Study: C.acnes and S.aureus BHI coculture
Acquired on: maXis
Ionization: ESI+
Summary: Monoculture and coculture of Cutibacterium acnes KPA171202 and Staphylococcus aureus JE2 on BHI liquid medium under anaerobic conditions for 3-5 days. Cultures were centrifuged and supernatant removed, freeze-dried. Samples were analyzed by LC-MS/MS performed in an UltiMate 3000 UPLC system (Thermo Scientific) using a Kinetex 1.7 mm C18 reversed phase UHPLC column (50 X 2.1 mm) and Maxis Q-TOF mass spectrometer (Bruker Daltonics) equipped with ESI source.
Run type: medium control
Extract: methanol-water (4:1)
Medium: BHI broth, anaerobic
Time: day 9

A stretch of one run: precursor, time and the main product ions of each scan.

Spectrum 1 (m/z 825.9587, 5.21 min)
(227.1023, 200),(230.1132, 161),(296.1954, 95),(331.1589, 116),(344.1804, 999),(345.1849, 155),(395.2653, 82),(583.3230, 338),(584.3246, 101),(626.3485, 157),(707.4078, 224),(708.4075, 120),(725.4180, 564),(726.4202, 222)

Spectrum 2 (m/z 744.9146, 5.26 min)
(169.1329, 384),(197.1282, 119),(229.1539, 999),(230.1575, 138),(338.1335, 317),(409.2075, 379),(437.2019, 686),(438.2059, 141),(550.2860, 199),(551.2890, 77),(607.3084, 102),(624.8766, 111),(625.3760, 108),(686.3967, 103)

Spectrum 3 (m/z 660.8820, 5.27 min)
(197.1277, 211),(199.1074, 209),(227.1021, 451),(229.1182, 155),(296.1963, 304),(332.1454, 440),(333.1473, 155),(342.1808, 118),(344.1812, 999),(345.1847, 197),(395.2640, 156),(455.2642, 159),(583.3233, 310),(584.3267, 105)

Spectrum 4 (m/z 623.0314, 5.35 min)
(289.9427, 47),(331.9524, 108),(351.9579, 74),(393.9698, 219),(413.9763, 136),(415.9713, 119),(455.9862, 182),(457.9825, 49),(475.9917, 191),(477.9890, 345),(540.0047, 898),(541.0091, 107),(558.0145, 325),(623.0314, 999)

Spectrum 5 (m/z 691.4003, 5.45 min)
(199.1062, 191),(215.1378, 999),(227.1015, 390),(272.1592, 631),(280.1642, 180),(344.1801, 693),(385.2419, 232),(393.2478, 376),(421.2429, 400),(455.2631, 216),(478.2636, 668),(479.2665, 192),(583.3204, 629),(584.3244, 220)

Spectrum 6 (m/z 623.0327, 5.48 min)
(289.9426, 68),(331.9548, 108),(351.9597, 75),(393.9698, 184),(413.9757, 120),(415.9711, 137),(455.9876, 174),(457.9827, 55),(475.9932, 222),(477.9879, 358),(540.0042, 970),(541.0060, 126),(558.0144, 331),(623.0296, 999)

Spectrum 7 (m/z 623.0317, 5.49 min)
(289.9429, 50),(331.9541, 124),(351.9602, 83),(393.9697, 242),(413.9768, 147),(415.9711, 140),(455.9872, 208),(457.9795, 52),(475.9936, 223),(477.9879, 383),(540.0048, 962),(541.0073, 128),(558.0159, 336),(623.0304, 999)

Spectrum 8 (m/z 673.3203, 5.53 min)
(130.0470, 32),(147.0756, 176),(227.1028, 44),(229.1538, 82),(230.1120, 38),(244.1286, 999),(245.1315, 117),(267.1333, 270),(341.1797, 42)

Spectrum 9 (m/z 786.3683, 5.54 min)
(136.0733, 69),(183.1492, 67),(213.0877, 326),(215.1384, 134),(226.1178, 62),(229.1544, 999),(230.1155, 127),(230.1590, 85),(244.1300, 199),(245.1159, 124),(284.1249, 187),(344.1820, 96),(487.1791, 158),(512.2739, 90)

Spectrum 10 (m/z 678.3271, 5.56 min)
(167.0808, 64),(199.0705, 206),(212.1023, 176),(229.1542, 999),(230.1566, 120),(244.1291, 165),(245.1310, 67),(270.1074, 95),(314.1493, 78),(440.2493, 253),(516.2094, 63),(534.2194, 226),(535.2245, 90),(647.3027, 153)

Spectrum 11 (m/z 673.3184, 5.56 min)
(147.0760, 158),(227.1032, 55),(229.1547, 41),(244.1293, 999),(245.1323, 118),(267.1339, 218),(268.1375, 43)

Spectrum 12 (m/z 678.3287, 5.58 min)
(185.0917, 73),(199.0709, 231),(212.1013, 160),(229.1540, 999),(230.1120, 68),(230.1572, 120),(244.1279, 230),(245.1310, 151),(270.1078, 112),(440.2502, 217),(516.2091, 64),(534.2194, 225),(535.2231, 63),(647.3038, 145)

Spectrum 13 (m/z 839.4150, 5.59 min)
(155.0808, 111),(229.1543, 161),(244.1278, 107),(245.1136, 232),(284.1237, 999),(285.1253, 115),(369.2131, 233),(397.2076, 566),(398.2126, 116),(480.2075, 144),(496.2754, 269),(497.2774, 114),(643.3295, 654),(644.3288, 231)

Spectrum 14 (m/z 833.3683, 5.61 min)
(136.0751, 104),(185.0910, 103),(225.1226, 69),(229.1541, 92),(244.1274, 52),(260.1238, 999),(261.1258, 109),(340.1501, 360),(341.1512, 70),(383.1914, 159),(411.1863, 502),(412.1880, 87),(423.1886, 63),(574.2484, 80)

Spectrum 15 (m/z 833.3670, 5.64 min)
(136.0744, 95),(185.0907, 85),(215.1364, 62),(225.1220, 77),(229.1545, 132),(244.1295, 77),(260.1236, 999),(261.1275, 142),(340.1509, 357),(341.1540, 65),(383.1941, 197),(411.1880, 408),(412.1909, 84),(574.2527, 65)

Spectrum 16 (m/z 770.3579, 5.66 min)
(183.1461, 52),(213.0876, 66),(217.1201, 61),(226.1177, 56),(229.1538, 100),(230.1127, 999),(231.1144, 107),(312.1914, 63),(329.0971, 313),(330.1797, 53),(414.1893, 62),(442.1806, 298),(443.1853, 74),(541.2549, 64)

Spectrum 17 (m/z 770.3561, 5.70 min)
(203.1009, 115),(213.0868, 74),(229.1529, 69),(230.1132, 999),(231.1177, 108),(329.0971, 308),(329.1812, 53),(330.1037, 52),(340.1505, 82),(411.1873, 75),(414.1859, 82),(442.1816, 279),(443.1816, 55),(541.2491, 62)

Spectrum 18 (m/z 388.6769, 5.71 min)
(136.0745, 710),(137.0770, 51),(159.0753, 70),(185.0902, 84),(197.1276, 999),(198.1314, 104),(203.1019, 990),(204.1045, 85),(225.1226, 456),(229.1172, 52),(312.1563, 56),(340.1496, 594),(341.1523, 77),(383.1923, 57)

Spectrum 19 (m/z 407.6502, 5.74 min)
(136.0763, 236),(148.0764, 208),(152.1104, 146),(168.0985, 145),(181.0957, 208),(197.1270, 999),(198.1320, 173),(204.1376, 582),(215.1389, 153),(293.1492, 379),(298.1743, 240),(342.1351, 215),(364.1348, 268),(406.1271, 149)

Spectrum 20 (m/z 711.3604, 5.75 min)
(226.1185, 112),(229.1534, 244),(244.1283, 210),(323.1716, 188),(331.1595, 201),(391.2330, 97),(419.2269, 100),(428.2136, 999),(429.2143, 225),(599.3185, 122),(617.3262, 98),(673.3375, 187),(698.3863, 140),(709.3130, 153)

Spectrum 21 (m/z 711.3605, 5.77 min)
(229.1551, 304),(244.1288, 178),(323.1710, 241),(331.1607, 263),(391.2321, 117),(428.2126, 999),(429.2164, 248),(526.2701, 132),(599.3162, 130),(617.3331, 126),(673.3376, 202),(674.3358, 112),(698.3898, 168),(709.3156, 374)

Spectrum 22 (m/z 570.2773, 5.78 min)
(133.0585, 52),(198.0865, 62),(213.0856, 135),(214.1050, 41),(217.1324, 40),(229.1537, 245),(230.1130, 999),(231.1140, 113),(274.1534, 43)

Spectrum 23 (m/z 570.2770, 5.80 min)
(133.0579, 37),(155.0798, 72),(198.0861, 115),(213.0862, 163),(214.1078, 70),(215.1362, 32),(217.1331, 64),(226.1214, 41),(229.1538, 343),(230.1131, 999),(231.1158, 136),(245.1235, 49),(274.1547, 66),(317.1581, 39)

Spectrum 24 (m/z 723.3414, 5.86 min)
(212.1027, 242),(229.1546, 999),(230.1136, 67),(230.1565, 142),(244.1285, 71),(289.1036, 167),(343.1915, 54),(360.1400, 207),(440.2505, 381),(441.2524, 78),(516.2084, 70),(534.2177, 174),(647.3082, 71),(723.3321, 274)

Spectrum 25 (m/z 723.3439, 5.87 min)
(146.0810, 81),(212.1031, 227),(229.1544, 999),(230.1135, 64),(230.1573, 110),(289.1024, 142),(343.1981, 67),(360.1408, 150),(440.2501, 333),(441.2520, 72),(534.2202, 201),(535.2202, 64),(647.3000, 64),(673.2836, 49)

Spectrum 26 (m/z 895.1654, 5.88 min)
(227.1032, 169),(229.1535, 250),(230.1154, 159),(244.1292, 171),(245.1137, 440),(329.1827, 121),(344.1808, 999),(345.1873, 175),(440.2483, 170),(453.2447, 216),(583.3216, 517),(584.3220, 161),(638.3548, 155),(725.3818, 227)

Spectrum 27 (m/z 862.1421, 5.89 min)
(229.1552, 172),(244.1266, 103),(245.1133, 999),(246.1144, 96),(290.1363, 175),(342.1800, 93),(344.1820, 90),(411.1863, 80),(440.2546, 89),(453.2470, 100),(583.3244, 329),(584.3258, 141),(725.3821, 168),(827.4311, 85)

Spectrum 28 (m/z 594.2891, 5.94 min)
(197.1273, 46),(225.1228, 35),(229.1526, 70),(230.1126, 57),(237.0827, 36),(338.1472, 145),(339.1508, 59),(340.1528, 60),(366.1394, 41),(384.1551, 106),(480.2175, 47),(481.2072, 750),(482.2081, 172),(594.2909, 999)

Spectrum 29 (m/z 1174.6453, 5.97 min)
(227.1016, 65),(245.1123, 79),(344.1817, 999),(345.1879, 161),(455.2618, 74),(472.2392, 119),(583.3263, 200),(584.3257, 68),(594.3209, 58),(808.3809, 77),(926.4950, 439),(927.5067, 235),(928.4986, 67),(1025.5699, 75)

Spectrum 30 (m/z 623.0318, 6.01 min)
(289.9424, 56),(331.9529, 112),(351.9621, 75),(393.9701, 213),(413.9760, 123),(415.9716, 133),(455.9868, 185),(475.9926, 219),(477.9895, 344),(478.9872, 57),(540.0046, 917),(541.0076, 109),(558.0156, 318),(623.0311, 999)

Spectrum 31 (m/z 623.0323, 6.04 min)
(289.9428, 60),(331.9532, 103),(351.9600, 68),(353.9550, 53),(393.9705, 204),(413.9757, 146),(415.9728, 121),(455.9871, 176),(475.9921, 206),(477.9887, 381),(540.0050, 945),(541.0081, 104),(558.0157, 309),(623.0312, 999)

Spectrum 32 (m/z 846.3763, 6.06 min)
(215.1386, 207),(227.1012, 225),(229.1526, 286),(230.1127, 262),(234.1088, 596),(244.1296, 216),(245.1128, 996),(583.3232, 318),(670.3380, 999),(671.3443, 384),(693.2487, 540),(757.3711, 375),(758.3795, 215),(843.4182, 256)

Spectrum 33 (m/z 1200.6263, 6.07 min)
(229.1535, 130),(286.1772, 42),(383.2282, 999),(384.2305, 209),(399.2022, 84),(411.2244, 178),(574.2857, 232),(575.2888, 78),(627.3499, 702),(628.3538, 264),(629.3556, 59),(790.4136, 152),(791.4120, 56),(818.4058, 55)

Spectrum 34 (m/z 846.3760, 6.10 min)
(216.0988, 248),(229.1527, 272),(230.1149, 178),(234.1072, 429),(245.1132, 999),(347.1959, 185),(583.3228, 244),(595.2704, 253),(670.3389, 779),(671.3410, 280),(681.3603, 227),(693.2451, 299),(757.3790, 231),(843.4290, 173)

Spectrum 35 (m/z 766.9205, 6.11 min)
(169.1321, 207),(227.1035, 318),(244.1303, 215),(344.1810, 999),(381.2130, 322),(409.2084, 830),(410.2107, 192),(480.2813, 258),(508.2758, 938),(509.2774, 261),(583.3247, 710),(584.3259, 283),(607.3447, 416),(608.3474, 170)

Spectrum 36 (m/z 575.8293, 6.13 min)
(120.0812, 390),(197.1644, 369),(199.1067, 415),(222.1232, 666),(225.1573, 225),(227.1032, 597),(229.1165, 420),(229.1538, 648),(244.1289, 260),(326.2090, 999),(342.1833, 523),(344.1814, 725),(455.2636, 423),(472.2934, 236)

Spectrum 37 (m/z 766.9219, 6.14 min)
(169.1334, 182),(227.1021, 284),(310.1382, 157),(344.1812, 999),(381.2130, 294),(409.2071, 830),(410.2105, 193),(455.2633, 176),(480.2796, 185),(508.2772, 959),(509.2791, 264),(583.3239, 665),(584.3253, 231),(607.3442, 305)

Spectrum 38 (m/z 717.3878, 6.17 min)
(229.1545, 128),(245.0766, 203),(245.1128, 999),(310.1404, 149),(381.2135, 197),(409.2081, 387),(410.2128, 126),(455.2613, 133),(457.1549, 151),(508.2759, 400),(509.2773, 134),(583.3235, 398),(584.3257, 122),(607.3412, 122)

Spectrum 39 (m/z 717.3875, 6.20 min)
(169.1330, 118),(229.1523, 134),(245.0774, 294),(245.1135, 999),(310.1412, 129),(381.2141, 157),(409.2069, 444),(457.1563, 230),(480.2808, 120),(508.2759, 401),(509.2796, 130),(583.3236, 435),(584.3241, 146),(607.3472, 128)

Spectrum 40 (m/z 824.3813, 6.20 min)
(212.1019, 208),(229.1538, 999),(230.1572, 151),(344.1816, 87),(376.1487, 111),(440.2492, 663),(441.2516, 127),(473.1655, 195),(491.1766, 486),(492.1793, 132),(534.2213, 283),(562.2146, 385),(563.2148, 86),(647.3046, 160)

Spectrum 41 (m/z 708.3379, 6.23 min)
(212.1056, 161),(229.1542, 999),(230.1116, 126),(230.1566, 95),(241.0819, 343),(242.0803, 94),(244.1293, 86),(245.1120, 255),(259.0922, 265),(302.1354, 156),(330.1271, 253),(440.2470, 297),(534.2216, 189),(647.3052, 89)

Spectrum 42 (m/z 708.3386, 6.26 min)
(212.1014, 180),(229.1542, 999),(230.1128, 111),(230.1570, 114),(241.0804, 410),(244.1285, 127),(245.1126, 265),(259.0917, 216),(302.1343, 131),(330.1288, 236),(440.2499, 352),(452.1841, 105),(534.2182, 186),(647.3053, 91)

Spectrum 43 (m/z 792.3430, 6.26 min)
(203.1018, 999),(215.1367, 132),(227.1019, 116),(229.1540, 235),(230.1151, 117),(244.1287, 453),(245.1126, 191),(263.1393, 104),(326.1713, 186),(338.1334, 119),(366.1698, 103),(409.1718, 589),(410.1721, 155),(572.2342, 289)

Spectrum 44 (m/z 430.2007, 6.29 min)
(110.0675, 99),(118.0835, 96),(120.0783, 104),(136.0769, 141),(155.0851, 137),(174.0569, 581),(183.1504, 196),(197.1271, 162),(202.0533, 117),(202.0807, 96),(229.1531, 999),(235.1057, 105),(299.1088, 102),(335.1601, 149)

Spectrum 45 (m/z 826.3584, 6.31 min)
(187.0725, 417),(201.1251, 289),(229.1551, 358),(230.1133, 218),(244.1257, 230),(272.1618, 275),(300.1552, 999),(312.1537, 767),(330.1633, 459),(399.2219, 269),(428.1442, 419),(429.2350, 316),(728.3804, 324),(826.3492, 215)

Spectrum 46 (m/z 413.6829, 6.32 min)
(102.0530, 192),(159.0744, 683),(183.1129, 253),(187.0717, 482),(188.0707, 244),(197.1293, 354),(201.1231, 559),(211.1042, 186),(215.1374, 185),(229.1176, 264),(266.1490, 480),(284.1574, 209),(312.1557, 999),(330.1656, 268)

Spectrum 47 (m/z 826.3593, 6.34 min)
(187.0727, 268),(201.1225, 234),(229.1173, 163),(229.1536, 385),(272.1596, 187),(300.1548, 999),(312.1538, 571),(330.1642, 289),(399.2257, 260),(428.1418, 409),(429.2306, 290),(527.2130, 198),(728.3807, 329),(826.3513, 174)

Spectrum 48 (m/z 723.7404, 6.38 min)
(199.1073, 232),(212.1001, 224),(215.1384, 322),(227.1017, 467),(229.1541, 878),(230.1116, 262),(244.1284, 425),(245.1131, 261),(342.1796, 310),(344.1790, 670),(406.1949, 999),(407.1981, 206),(440.2524, 303),(583.3253, 366)

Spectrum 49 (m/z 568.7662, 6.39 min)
(155.0806, 153),(169.0958, 170),(186.1225, 999),(201.1219, 361),(214.1175, 182),(229.1175, 97),(230.1119, 95),(266.1478, 125),(284.1229, 585),(312.1543, 320),(330.1641, 115),(369.2135, 261),(397.2075, 341),(496.2761, 160)

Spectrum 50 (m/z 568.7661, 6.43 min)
(141.1009, 132),(155.0807, 116),(169.0974, 150),(186.1233, 999),(187.1245, 96),(201.1225, 334),(214.1178, 186),(284.1237, 693),(285.1256, 106),(312.1555, 310),(330.1659, 100),(369.2139, 228),(397.2063, 415),(496.2737, 138)

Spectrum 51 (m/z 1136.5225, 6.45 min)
(284.1234, 194),(397.2062, 469),(496.2742, 247),(610.3199, 282),(625.3143, 144),(709.3895, 219),(710.3862, 121),(825.4325, 567),(826.4369, 282),(923.4092, 964),(924.4130, 432),(1038.5438, 222),(1039.5481, 111),(1136.5190, 999)

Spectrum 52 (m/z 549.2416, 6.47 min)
(195.0760, 115),(213.0870, 134),(229.1541, 999),(230.1582, 133),(240.0984, 106),(241.0817, 259),(244.0909, 210),(258.1083, 139),(369.1416, 174),(420.1510, 105),(438.1627, 155),(484.1729, 104),(501.1948, 102),(533.2348, 188)

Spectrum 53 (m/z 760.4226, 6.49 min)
(147.0756, 93),(227.1030, 75),(229.1546, 69),(244.1288, 999),(245.1334, 102),(265.1907, 118),(293.1848, 405),(294.1896, 73),(321.1812, 327),(322.1866, 64),(344.1855, 60),(418.2347, 171),(419.2372, 53),(517.2990, 129)

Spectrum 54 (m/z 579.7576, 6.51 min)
(127.0854, 83),(141.1001, 120),(155.0816, 52),(169.0952, 192),(186.1232, 999),(187.1242, 130),(201.1230, 130),(208.1041, 56),(214.1195, 215),(229.1534, 114),(236.1018, 71),(284.1253, 124),(369.2101, 56),(397.2054, 110)

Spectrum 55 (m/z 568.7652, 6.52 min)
(141.1013, 113),(155.0806, 119),(169.0964, 157),(186.1228, 999),(201.1223, 352),(214.1182, 228),(266.1501, 125),(284.1239, 689),(285.1271, 104),(312.1546, 318),(330.1653, 112),(369.2123, 217),(397.2076, 407),(496.2749, 156)

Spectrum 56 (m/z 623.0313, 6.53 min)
(183.1481, 66),(273.1333, 148),(331.9546, 106),(351.9587, 75),(393.9709, 209),(413.9762, 127),(415.9726, 110),(455.9863, 175),(475.9912, 185),(477.9880, 349),(540.0045, 922),(541.0072, 102),(558.0160, 294),(623.0312, 999)

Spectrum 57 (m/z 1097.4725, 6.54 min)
(229.1554, 434),(339.2032, 231),(357.2129, 441),(369.1372, 414),(484.1643, 238),(501.1954, 750),(583.3246, 293),(594.3233, 228),(612.2239, 999),(613.2247, 281),(741.2689, 953),(758.2974, 230),(869.3259, 713),(870.3315, 315)

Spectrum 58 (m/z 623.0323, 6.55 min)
(273.1342, 158),(301.1281, 92),(331.9518, 120),(351.9588, 94),(393.9696, 234),(413.9749, 152),(415.9712, 155),(455.9866, 205),(475.9911, 227),(477.9876, 400),(540.0045, 999),(541.0083, 104),(558.0151, 367),(623.0300, 948)

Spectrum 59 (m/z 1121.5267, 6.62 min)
(229.1534, 80),(230.1145, 60),(337.2253, 64),(344.1808, 77),(365.2180, 97),(583.3228, 65),(594.3253, 163),(595.3207, 76),(612.2198, 59),(926.4949, 49),(1104.4958, 89),(1105.5067, 58),(1119.4568, 171),(1121.5255, 999)

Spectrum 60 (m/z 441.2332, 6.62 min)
(121.0784, 77),(133.0610, 87),(183.1446, 88),(213.0858, 438),(214.0868, 174),(215.1354, 87),(227.1021, 86),(229.0937, 83),(230.1125, 999),(231.1143, 94),(239.1342, 73),(253.0865, 75),(295.1632, 100),(341.1481, 82)

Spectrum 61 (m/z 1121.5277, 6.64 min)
(229.1528, 60),(230.1117, 50),(244.1295, 45),(245.1109, 63),(344.1800, 87),(365.2155, 133),(583.3170, 61),(594.3225, 159),(595.3271, 72),(926.5007, 64),(1104.5057, 56),(1105.5024, 80),(1119.4525, 136),(1121.5265, 999)

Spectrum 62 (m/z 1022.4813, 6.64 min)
(169.1311, 150),(229.1556, 162),(245.1131, 159),(284.1253, 207),(383.1916, 243),(468.2783, 151),(496.2747, 391),(583.3240, 146),(595.3383, 192),(924.5059, 410),(925.4952, 160),(1019.4828, 355),(1020.4944, 264),(1022.4778, 999)

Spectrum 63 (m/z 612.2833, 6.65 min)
(155.0803, 175),(186.1227, 999),(214.1159, 270),(229.0970, 106),(229.1550, 523),(244.1300, 290),(245.1273, 114),(267.1367, 137),(284.1217, 491),(288.1576, 177),(369.2113, 176),(397.2068, 242),(485.1923, 138),(496.2814, 159)

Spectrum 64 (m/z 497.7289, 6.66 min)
(116.0691, 999),(120.0806, 505),(136.0743, 487),(211.1444, 224),(229.1535, 240),(233.1281, 779),(244.0925, 564),(244.1272, 286),(248.0877, 280),(261.1228, 271),(279.1321, 220),(343.1627, 528),(359.1175, 522),(443.1523, 269)

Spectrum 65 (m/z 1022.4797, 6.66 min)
(244.1286, 105),(284.1246, 124),(383.1976, 199),(397.2055, 178),(468.2788, 147),(496.2756, 387),(497.2805, 143),(595.3434, 201),(724.3868, 104),(924.5028, 316),(925.5062, 209),(1019.4837, 719),(1020.4872, 550),(1022.4784, 999)

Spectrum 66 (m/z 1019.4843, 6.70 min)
(229.1539, 228),(284.1245, 318),(383.1945, 411),(383.2256, 242),(397.2085, 336),(468.2795, 247),(496.2767, 729),(567.3498, 198),(595.3445, 502),(724.3885, 269),(825.4336, 212),(924.5043, 760),(925.5149, 223),(1019.4860, 999)

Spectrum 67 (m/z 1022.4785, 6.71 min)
(284.1228, 172),(383.1896, 278),(397.2082, 244),(468.2809, 219),(496.2744, 513),(497.2787, 127),(595.3436, 279),(724.3845, 136),(923.4066, 102),(924.5034, 395),(925.5052, 192),(1019.4899, 137),(1020.4808, 124),(1022.4782, 999)

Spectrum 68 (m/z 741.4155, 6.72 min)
(120.0798, 103),(151.0497, 102),(215.1402, 198),(219.1119, 152),(227.1014, 150),(229.1531, 329),(230.1157, 166),(236.1391, 999),(237.1373, 168),(244.1293, 196),(245.1151, 188),(264.1340, 456),(344.1813, 476),(583.3257, 121)

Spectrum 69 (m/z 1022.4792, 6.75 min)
(284.1230, 100),(383.1931, 181),(397.2085, 197),(398.2105, 76),(468.2841, 84),(496.2779, 418),(497.2808, 108),(595.3430, 260),(596.3485, 100),(724.3892, 127),(923.4165, 69),(924.5058, 372),(925.5019, 179),(1022.4830, 999)

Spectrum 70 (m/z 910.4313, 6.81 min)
(229.1540, 34),(230.1151, 12),(244.1293, 20),(245.1138, 12),(344.1788, 19),(359.1682, 12),(383.2251, 22),(384.2346, 13),(405.2112, 29),(649.3304, 27),(797.3480, 75),(798.3516, 43),(799.3442, 13),(910.4301, 999)

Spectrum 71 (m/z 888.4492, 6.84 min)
(155.0812, 66),(229.1544, 512),(230.1576, 73),(244.1313, 40),(245.1163, 34),(286.1757, 196),(337.2209, 45),(344.1812, 111),(359.1611, 222),(360.1637, 67),(365.2177, 55),(383.2284, 999),(384.2330, 202),(506.2278, 60)

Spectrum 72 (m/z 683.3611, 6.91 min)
(133.0577, 31),(213.0859, 96),(230.1129, 999),(231.1159, 115),(327.1936, 40),(355.1870, 112)

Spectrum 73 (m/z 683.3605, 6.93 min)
(133.0601, 41),(213.0874, 110),(230.1129, 999),(231.1160, 104),(327.1887, 37),(355.1850, 101)

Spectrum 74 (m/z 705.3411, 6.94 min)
(211.1428, 97),(229.1568, 187),(244.1323, 61),(350.2026, 72),(351.1463, 68),(447.2173, 95),(448.2414, 78),(464.2464, 153),(591.2997, 191),(616.3322, 188),(617.3338, 100),(688.3176, 297),(689.3188, 194),(705.3414, 999)

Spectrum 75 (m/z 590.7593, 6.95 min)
(148.0591, 333),(212.0982, 101),(215.1384, 372),(229.1522, 164),(230.1148, 132),(241.0828, 91),(243.1337, 999),(244.1353, 163),(259.0921, 249),(281.1234, 138),(352.1626, 137),(356.2169, 207),(453.2094, 90),(481.2017, 148)

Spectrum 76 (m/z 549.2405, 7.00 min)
(101.0701, 91),(157.1349, 78),(183.1465, 166),(213.0891, 76),(216.1017, 106),(229.1535, 999),(230.1158, 157),(241.0830, 204),(244.0884, 227),(244.1309, 185),(341.1450, 93),(355.1190, 125),(369.1439, 127),(501.1965, 108)

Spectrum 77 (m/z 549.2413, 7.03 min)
(101.0698, 105),(147.0764, 104),(183.1460, 211),(198.0876, 152),(213.0890, 141),(229.1535, 999),(230.1600, 152),(241.0831, 254),(244.0920, 193),(244.1288, 102),(258.1084, 113),(355.1309, 168),(369.1428, 180),(501.1934, 99)

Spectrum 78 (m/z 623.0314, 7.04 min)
(289.9426, 70),(331.9535, 115),(351.9603, 80),(393.9700, 247),(413.9764, 155),(415.9724, 134),(455.9864, 209),(457.9841, 72),(475.9936, 257),(477.9895, 367),(540.0053, 999),(541.0076, 131),(558.0159, 350),(623.0308, 901)

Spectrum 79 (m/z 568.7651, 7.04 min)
(141.1008, 125),(155.0787, 122),(186.1230, 999),(201.1230, 385),(214.1174, 213),(229.1146, 131),(230.1111, 204),(244.1298, 196),(284.1248, 636),(312.1549, 319),(369.2128, 247),(397.2092, 366),(468.2834, 129),(496.2756, 145)

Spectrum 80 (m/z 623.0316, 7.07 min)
(289.9417, 61),(331.9528, 108),(351.9584, 88),(393.9690, 195),(413.9756, 139),(415.9707, 142),(455.9871, 191),(457.9796, 62),(475.9929, 184),(477.9888, 416),(540.0052, 978),(541.0089, 108),(558.0153, 295),(623.0309, 999)

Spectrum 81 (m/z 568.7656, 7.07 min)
(141.0981, 235),(169.0972, 206),(186.1222, 999),(187.1275, 185),(201.1230, 464),(214.1171, 352),(230.1123, 305),(244.1293, 213),(245.1114, 148),(284.1238, 716),(300.1570, 143),(312.1556, 270),(369.2121, 177),(397.2069, 514)

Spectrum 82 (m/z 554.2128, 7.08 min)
(116.0696, 83),(120.0787, 70),(136.0730, 200),(148.0588, 76),(211.1825, 69),(215.1367, 112),(229.0980, 67),(229.1531, 216),(244.1264, 147),(245.1129, 999),(246.1183, 86),(263.1322, 67),(284.1158, 80),(326.2140, 75)

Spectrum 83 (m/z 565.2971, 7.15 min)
(193.0974, 775),(194.1007, 98),(213.0859, 190),(221.0916, 299),(226.1178, 400),(227.1113, 82),(229.1582, 102),(230.1128, 999),(231.1166, 137),(284.1282, 84),(318.1466, 87),(339.2054, 108),(446.2031, 147),(468.2449, 265)

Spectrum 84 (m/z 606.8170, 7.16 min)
(136.0759, 388),(183.1490, 166),(213.0892, 144),(217.1355, 156),(229.1545, 104),(230.1127, 999),(231.1152, 85),(244.1278, 106),(245.1272, 127),(252.1362, 122),(337.2217, 497),(365.2188, 262),(366.2218, 107),(399.2038, 80)

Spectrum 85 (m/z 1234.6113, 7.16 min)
(203.0981, 40),(244.1256, 44),(245.1192, 85),(307.1610, 73),(315.1719, 59),(342.1832, 54),(344.1857, 55),(404.2168, 40),(472.2264, 39),(594.3223, 140),(595.3394, 86),(889.4880, 44),(1217.6055, 51),(1234.6085, 999)

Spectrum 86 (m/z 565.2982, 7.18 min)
(186.1230, 98),(193.0964, 577),(194.1035, 136),(213.0890, 126),(221.0918, 252),(226.1196, 269),(230.1126, 999),(243.1349, 73),(284.1222, 84),(318.1451, 79),(339.2025, 114),(397.2095, 97),(468.2437, 268),(559.2838, 83)

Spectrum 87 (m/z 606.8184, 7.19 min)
(136.0741, 321),(199.1052, 143),(213.0885, 170),(226.1175, 121),(229.1540, 182),(230.1139, 999),(231.1165, 192),(244.1300, 162),(245.1178, 122),(252.1325, 186),(269.1633, 140),(337.2216, 503),(338.2249, 116),(365.2173, 177)

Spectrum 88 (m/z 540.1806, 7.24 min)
(116.0690, 88),(169.0124, 86),(170.0440, 156),(200.0660, 113),(236.0936, 79),(243.1117, 74),(244.1255, 124),(282.0876, 71),(283.1229, 119),(365.1299, 102),(393.1294, 194),(411.1389, 749),(412.1665, 200),(540.1821, 999)

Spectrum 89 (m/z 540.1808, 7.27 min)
(120.0818, 88),(200.0703, 290),(215.1399, 131),(229.1495, 90),(236.0893, 98),(282.0992, 216),(283.1292, 92),(299.0894, 88),(365.1334, 280),(393.1261, 176),(411.1396, 744),(412.1458, 166),(412.1659, 185),(540.1802, 999)

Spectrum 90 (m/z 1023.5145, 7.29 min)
(229.1584, 27),(245.1125, 20),(245.1325, 19),(344.1830, 21),(383.2233, 47),(384.2362, 22),(515.2531, 15),(583.3226, 22),(595.3393, 19),(827.4297, 15),(910.4369, 29),(911.4241, 28),(924.5166, 24),(1023.5199, 999)

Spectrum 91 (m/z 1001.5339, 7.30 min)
(217.1315, 79),(229.1548, 334),(245.1282, 90),(286.1754, 112),(375.1917, 34),(383.2285, 999),(384.2296, 278),(399.2024, 84),(472.2462, 116),(473.2502, 34),(512.1984, 68),(530.2932, 33),(627.3503, 169),(628.3588, 73)
